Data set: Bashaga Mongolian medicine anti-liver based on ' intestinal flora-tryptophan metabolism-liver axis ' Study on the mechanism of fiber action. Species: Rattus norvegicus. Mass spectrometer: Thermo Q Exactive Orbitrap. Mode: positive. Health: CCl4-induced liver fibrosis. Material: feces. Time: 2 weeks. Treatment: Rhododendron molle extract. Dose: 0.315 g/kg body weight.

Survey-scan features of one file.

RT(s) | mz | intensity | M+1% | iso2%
506 | 471.346 | 5.5e5 | 48 | -
506 | 313.235 | 5.1e5 | - | -
506 | 312.253 | 5.1e5 | - | -
506 | 425.377 | 4.3e5 | - | -
506 | 463.282 | 3.8e5 | - | -
506 | 413.266 | 3.6e5 | - | -
506 | 352.306 | 3.4e5 | - | -
506 | 630.442 | 2.0e5 | - | -
506 | 511.303 | 2.0e5 | - | -
509 | 245.226 | 2.4e6 | 18 | -
509 | 464.314 | 1.7e6 | 24 | -
509 | 351.250 | 1.7e6 | 15 | -
509 | 355.177 | 1.3e6 | - | -
509 | 341.284 | 9.2e5 | - | -
509 | 311.258 | 7.9e5 | 16 | -
509 | 296.230 | 7.3e5 | - | -
509 | 357.173 | 5.8e5 | - | -
509 | 396.204 | 4.7e5 | - | -
509 | 197.154 | 4.1e5 | - | -
509 | 195.138 | 4.1e5 | - | -
509 | 353.177 | 3.9e5 | - | -
509 | 221.226 | 2.4e5 | - | -
509 | 211.169 | 2.4e5 | - | -
509 | 167.143 | 2.3e5 | - | -
509 | 417.299 | 2.2e5 | - | -
509 | 249.221 | 2.0e5 | - | -
509 | 225.185 | 2.0e5 | - | -
511 | 322.274 | 6.3e5 | - | -
511 | 464.346 | 3.3e5 | - | -
511 | 586.416 | 3.1e5 | - | -
513 | 485.325 | 3.8e5 | - | -
513 | 409.382 | 2.5e5 | - | -
513 | 367.263 | 2.4e5 | - | -
515 | 409.332 | 2.3e6 | - | -
515 | 391.320 | 1.1e6 | 30 | -
515 | 542.390 | 4.9e5 | - | -
515 | 203.106 | 3.5e5 | - | -
517 | 357.311 | 6.7e5 | - | -
517 | 403.284 | 5.3e5 | - | -
517 | 453.298 | 4.5e5 | - | -
517 | 309.242 | 4.0e5 | - | -
517 | 247.242 | 3.7e5 | - | -
517 | 601.333 | 3.6e5 | - | -
517 | 431.314 | 3.5e5 | - | -
517 | 385.310 | 3.0e5 | - | -
517 | 163.075 | 2.4e5 | - | -
517 | 166.991 | 2.4e5 | - | -
517 | 200.250 | 2.4e5 | - | -
517 | 447.309 | 2.3e5 | - | -
517 | 365.136 | 2.2e5 | - | -
517 | 470.333 | 2.0e5 | - | -
517 | 373.310 | 1.9e5 | - | -
519 | 501.355 | 2.4e6 | 36 | -
519 | 499.376 | 1.6e6 | 31 | -
519 | 649.464 | 1.5e6 | 42 | -
519 | 312.687 | 1.4e6 | - | -
519 | 371.294 | 1.3e6 | - | -
519 | 405.300 | 1.2e6 | - | -
519 | 245.190 | 1.2e6 | - | -
519 | 498.363 | 1.1e6 | - | -
519 | 349.154 | 1.1e6 | - | -
519 | 217.195 | 9.2e5 | - | -
519 | 331.263 | 9.1e5 | - | -
519 | 503.335 | 8.9e5 | - | -
519 | 313.252 | 8.7e5 | - | -
519 | 259.205 | 7.9e5 | - | -
519 | 176.156 | 7.6e5 | - | -
519 | 215.179 | 7.5e5 | - | -
519 | 514.355 | 6.8e5 | - | -
519 | 339.268 | 5.4e5 | - | -
519 | 233.190 | 5.4e5 | - | -
519 | 327.268 | 5.2e5 | - | -
519 | 231.211 | 4.7e5 | - | -
519 | 505.350 | 4.6e5 | - | -
519 | 531.366 | 4.2e5 | - | -
519 | 456.404 | 4.0e5 | - | -
519 | 375.289 | 3.9e5 | - | -
519 | 229.195 | 3.8e5 | - | -
519 | 431.352 | 3.7e5 | - | -
519 | 529.351 | 3.7e5 | - | -
519 | 209.096 | 3.6e5 | - | -
519 | 429.299 | 3.4e5 | - | -
519 | 227.179 | 3.3e5 | - | -
519 | 263.200 | 3.2e5 | - | -
519 | 235.205 | 3.0e5 | - | -
519 | 575.392 | 2.9e5 | - | -
519 | 241.195 | 2.7e5 | - | -
519 | 253.216 | 2.5e5 | - | -
519 | 679.475 | 2.2e5 | - | -
519 | 364.233 | 2.2e5 | - | -
519 | 384.238 | 2.1e5 | - | -
522 | 497.323 | 1.2e6 | 31 | -
522 | 481.329 | 8.8e5 | - | -
522 | 146.060 | 7.9e5 | - | -
522 | 192.065 | 5.2e5 | - | -
522 | 517.387 | 5.2e5 | - | -
522 | 588.328 | 4.9e5 | - | -
522 | 325.183 | 4.4e5 | - | -
522 | 231.174 | 4.2e5 | - | -
522 | 467.313 | 4.1e5 | - | -
522 | 465.297 | 3.3e5 | - | -
522 | 347.165 | 3.3e5 | - | -
522 | 481.292 | 3.0e5 | - | -
522 | 307.263 | 2.8e5 | - | -
522 | 573.376 | 2.3e5 | - | -
522 | 213.164 | 2.0e5 | - | -
522 | 509.382 | 2.0e5 | - | -
522 | 325.273 | 2.0e5 | - | -
524 | 249.185 | 1.7e6 | - | -
524 | 407.330 | 1.2e6 | 30 | -
524 | 427.321 | 9.9e5 | 27 | -
524 | 369.279 | 9.8e5 | - | -
524 | 454.337 | 8.9e5 | - | -
524 | 568.427 | 8.1e5 | 43 | -
524 | 349.235 | 7.1e5 | - | -
524 | 469.293 | 6.5e5 | - | -
524 | 209.190 | 6.4e5 | - | -
524 | 483.344 | 6.2e5 | - | -
524 | 774.483 | 3.1e5 | - | -
524 | 343.263 | 2.4e5 | - | -
524 | 393.352 | 2.2e5 | - | -
526 | 401.305 | 2.1e6 | - | -
526 | 387.289 | 6.8e5 | - | -
526 | 355.299 | 4.5e5 | - | -
526 | 324.326 | 2.8e5 | - | -
526 | 446.399 | 2.1e5 | - | -
526 | 365.320 | 2.1e5 | - | -
528 | 409.331 | 2.4e6 | 25 | -
528 | 383.330 | 1.6e6 | 30 | -
528 | 361.273 | 1.4e6 | - | -
528 | 247.169 | 7.5e5 | - | -
528 | 485.308 | 6.8e5 | - | -
528 | 451.354 | 5.5e5 | - | -
528 | 372.383 | 5.3e5 | - | -
528 | 399.271 | 5.0e5 | - | -
528 | 415.283 | 4.1e5 | - | -
528 | 251.164 | 3.4e5 | - | -
528 | 377.320 | 3.3e5 | - | -
528 | 476.346 | 2.9e5 | - | -
530 | 359.258 | 1.5e6 | - | -
530 | 398.242 | 1.3e6 | - | -
530 | 410.312 | 7.9e5 | 25 | -
530 | 377.265 | 4.7e5 | - | -
530 | 233.154 | 3.0e5 | - | -
532 | 151.075 | 5.6e5 | - | -
532 | 387.253 | 3.7e5 | - | -
532 | 375.252 | 3.0e5 | - | -
535 | 296.258 | 2.5e6 | - | -
535 | 515.319 | 2.1e6 | 33 | -
535 | 421.346 | 1.8e6 | 39 | -
535 | 363.289 | 1.7e6 | 25 | -
535 | 401.269 | 1.3e6 | - | -
535 | 422.242 | 1.2e6 | - | -
535 | 313.273 | 1.2e6 | - | -
535 | 366.285 | 9.5e5 | - | -
535 | 330.300 | 8.7e5 | 23 | -
535 | 400.261 | 8.5e5 | - | -
535 | 412.365 | 8.3e5 | - | -
535 | 331.284 | 6.8e5 | - | -
535 | 191.107 | 6.7e5 | - | -
535 | 499.340 | 5.9e5 | - | -
535 | 433.331 | 5.9e5 | - | -
535 | 323.258 | 5.2e5 | - | -
535 | 717.399 | 4.5e5 | - | -
535 | 112.520 | 4.4e5 | - | -
535 | 510.364 | 4.3e5 | - | -
535 | 457.293 | 3.9e5 | - | -
535 | 205.122 | 3.1e5 | - | -
535 | 775.437 | 2.9e5 | - | -
535 | 267.195 | 2.4e5 | - | -
535 | 433.294 | 2.1e5 | - | -
535 | 327.235 | 2.0e5 | - | -
537 | 371.367 | 2.3e6 | 32 | -
537 | 233.190 | 9.7e5 | - | -
537 | 369.351 | 9.4e5 | 33 | -
537 | 456.275 | 5.7e5 | - | -
537 | 395.240 | 4.9e5 | - | -
537 | 461.363 | 4.8e5 | - | -
537 | 371.315 | 4.3e5 | - | -
537 | 345.204 | 2.7e5 | - | -
537 | 144.066 | 2.4e5 | - | -
537 | 554.420 | 2.2e5 | - | -
539 | 190.050 | 2.2e6 | - | -
539 | 406.295 | 1.3e6 | 25 | -
539 | 121.029 | 1.1e6 | - | -
539 | 301.141 | 9.5e5 | - | -
539 | 490.425 | 8.4e5 | - | -
539 | 212.143 | 7.1e5 | - | -
539 | 285.279 | 2.4e5 | - | -
541 | 338.269 | 9.3e5 | - | -
541 | 183.138 | 4.4e5 | - | -
541 | 326.269 | 3.5e5 | - | -
541 | 251.237 | 3.2e5 | - | -
541 | 419.352 | 3.2e5 | - | -
541 | 108.023 | 2.0e5 | - | -
543 | 411.362 | 2.5e6 | - | -
543 | 487.376 | 2.3e6 | 39 | -
543 | 199.169 | 1.5e6 | - | -
543 | 195.174 | 1.4e6 | - | -
543 | 181.159 | 1.4e6 | - | -
